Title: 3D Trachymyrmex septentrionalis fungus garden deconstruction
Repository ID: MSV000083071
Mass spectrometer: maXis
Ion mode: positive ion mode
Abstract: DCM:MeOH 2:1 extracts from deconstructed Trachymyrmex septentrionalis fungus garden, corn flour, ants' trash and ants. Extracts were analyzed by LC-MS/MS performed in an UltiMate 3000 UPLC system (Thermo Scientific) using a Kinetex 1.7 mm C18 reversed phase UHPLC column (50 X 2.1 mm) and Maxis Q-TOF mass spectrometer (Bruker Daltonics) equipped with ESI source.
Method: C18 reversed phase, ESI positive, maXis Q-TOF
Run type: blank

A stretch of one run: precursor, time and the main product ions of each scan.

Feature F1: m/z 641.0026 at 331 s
No. & m/z & INTENSITY (%) \\
1 & 640.9956 & 8 \\
2 & 603.0203 & 24 \\
3 & 602.0247 & 100 \\
4 & 582.0208 & 15 \\
5 & 577.0366 & 11 \\
6 & 543.2318 & 9 \\
7 & 540.0080 & 18 \\
8 & 518.0059 & 10 \\
9 & 331.1594 & 9 \\
10 & 330.9649 & 10 \\
11 & 311.9555 & 14 \\
12 & 256.0068 & 8 \\
13 & 230.8402 & 9 \\
14 & 225.1139 & 9 \\

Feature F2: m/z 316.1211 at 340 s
No. & m/z & INTENSITY (%) \\
1 & 299.0659 & 9 \\
2 & 263.2295 & 4 \\
3 & 262.0503 & 10 \\
4 & 260.0594 & 7 \\
5 & 227.0421 & 18 \\
6 & 227.0243 & 15 \\
7 & 226.0460 & 14 \\
8 & 225.0440 & 100 \\
9 & 223.0642 & 24 \\
10 & 219.0284 & 6 \\
11 & 209.0301 & 6 \\
12 & 208.0195 & 4 \\
13 & 207.0342 & 7 \\
14 & 197.0800 & 5 \\

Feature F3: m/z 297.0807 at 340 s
No. & m/z & INTENSITY (%) \\
1 & 285.0330 & 19 \\
2 & 284.0274 & 6 \\
3 & 283.0293 & 100 \\
4 & 282.0456 & 8 \\
5 & 281.0533 & 9 \\
6 & 268.9897 & 10 \\
7 & 268.2137 & 7 \\
8 & 267.0011 & 55 \\
9 & 265.0177 & 20 \\
10 & 248.9725 & 10 \\
11 & 226.0461 & 9 \\
12 & 225.0409 & 16 \\
13 & 197.0356 & 6 \\
14 & 102.1033 & 6 \\

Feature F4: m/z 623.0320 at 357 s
No. & m/z & INTENSITY (%) \\
1 & 623.0317 & 93 \\
2 & 558.0168 & 35 \\
3 & 541.0082 & 12 \\
4 & 540.0059 & 100 \\
5 & 477.9893 & 42 \\
6 & 475.9939 & 24 \\
7 & 457.9824 & 7 \\
8 & 455.9878 & 19 \\
9 & 415.9720 & 14 \\
10 & 413.9760 & 16 \\
11 & 393.9699 & 24 \\
12 & 351.9601 & 9 \\
13 & 331.9526 & 12 \\
14 & 289.9431 & 7 \\

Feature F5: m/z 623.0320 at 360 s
No. & m/z & INTENSITY (%) \\
1 & 623.0326 & 95 \\
2 & 558.0170 & 32 \\
3 & 541.0076 & 11 \\
4 & 540.0063 & 100 \\
5 & 477.9895 & 39 \\
6 & 475.9933 & 24 \\
7 & 457.9839 & 6 \\
8 & 455.9862 & 22 \\
9 & 415.9717 & 13 \\
10 & 413.9774 & 17 \\
11 & 393.9706 & 23 \\
12 & 351.9591 & 9 \\
13 & 331.9534 & 11 \\
14 & 289.9441 & 8 \\

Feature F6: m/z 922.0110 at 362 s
No. & m/z & INTENSITY (%) \\
1 & 922.0137 & 100 \\
2 & 807.4232 & 6 \\
3 & 685.0566 & 7 \\
4 & 542.0921 & 7 \\
5 & 428.1013 & 7 \\
6 & 374.1735 & 6 \\
7 & 354.1817 & 5 \\
8 & 324.9625 & 6 \\
9 & 321.0293 & 5 \\
10 & 307.1906 & 7 \\
11 & 304.9743 & 6 \\
12 & 257.0623 & 6 \\
13 & 246.8985 & 6 \\
14 & 102.0688 & 6 \\

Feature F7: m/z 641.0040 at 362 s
No. & m/z & INTENSITY (%) \\
1 & 622.0224 & 24 \\
2 & 602.0198 & 100 \\
3 & 582.0135 & 17 \\
4 & 581.0794 & 15 \\
5 & 540.0142 & 19 \\
6 & 437.1421 & 12 \\
7 & 338.0994 & 12 \\
8 & 330.8476 & 14 \\
9 & 329.2316 & 13 \\
10 & 313.1724 & 14 \\
11 & 227.1335 & 16 \\
12 & 146.0618 & 13 \\
13 & 132.9907 & 17 \\

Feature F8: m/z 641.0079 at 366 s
No. & m/z & INTENSITY (%) \\
1 & 602.0229 & 100 \\
2 & 599.0510 & 37 \\
3 & 450.1237 & 43 \\
4 & 373.2271 & 36 \\
5 & 373.1577 & 35 \\
6 & 341.2293 & 37 \\
7 & 313.2835 & 50 \\
8 & 302.9321 & 35 \\
9 & 136.1166 & 46 \\

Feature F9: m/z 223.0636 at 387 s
No. & m/z & INTENSITY (%) \\
1 & 214.9906 & 60 \\
2 & 209.0167 & 100 \\
3 & 191.0218 & 76 \\
4 & 187.0589 & 57 \\
5 & 171.0186 & 73 \\
6 & 169.0429 & 59 \\
7 & 159.9639 & 61 \\

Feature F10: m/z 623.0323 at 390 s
No. & m/z & INTENSITY (%) \\
1 & 623.0329 & 89 \\
2 & 558.0174 & 32 \\
3 & 541.0128 & 11 \\
4 & 540.0063 & 100 \\
5 & 477.9897 & 37 \\
6 & 475.9930 & 21 \\
7 & 455.9867 & 19 \\
8 & 415.9729 & 16 \\
9 & 413.9768 & 14 \\
10 & 393.9699 & 23 \\
11 & 351.9581 & 8 \\
12 & 331.9541 & 11 \\
13 & 289.9444 & 6 \\
14 & 287.9482 & 5 \\

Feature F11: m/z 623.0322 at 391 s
No. & m/z & INTENSITY (%) \\
1 & 623.0312 & 94 \\
2 & 558.0153 & 33 \\
3 & 541.0071 & 12 \\
4 & 540.0064 & 100 \\
5 & 477.9888 & 36 \\
6 & 475.9926 & 25 \\
7 & 457.9858 & 7 \\
8 & 455.9870 & 19 \\
9 & 415.9724 & 12 \\
10 & 413.9755 & 14 \\
11 & 393.9706 & 21 \\
12 & 351.9608 & 9 \\
13 & 331.9543 & 12 \\
14 & 289.9440 & 7 \\

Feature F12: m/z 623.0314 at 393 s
No. & m/z & INTENSITY (%) \\
1 & 623.0323 & 96 \\
2 & 558.0175 & 34 \\
3 & 541.0078 & 13 \\
4 & 540.0060 & 100 \\
5 & 477.9888 & 42 \\
6 & 475.9938 & 25 \\
7 & 457.9834 & 7 \\
8 & 455.9865 & 19 \\
9 & 415.9714 & 16 \\
10 & 413.9766 & 17 \\
11 & 393.9704 & 24 \\
12 & 351.9616 & 7 \\
13 & 331.9534 & 13 \\
14 & 289.9450 & 8 \\
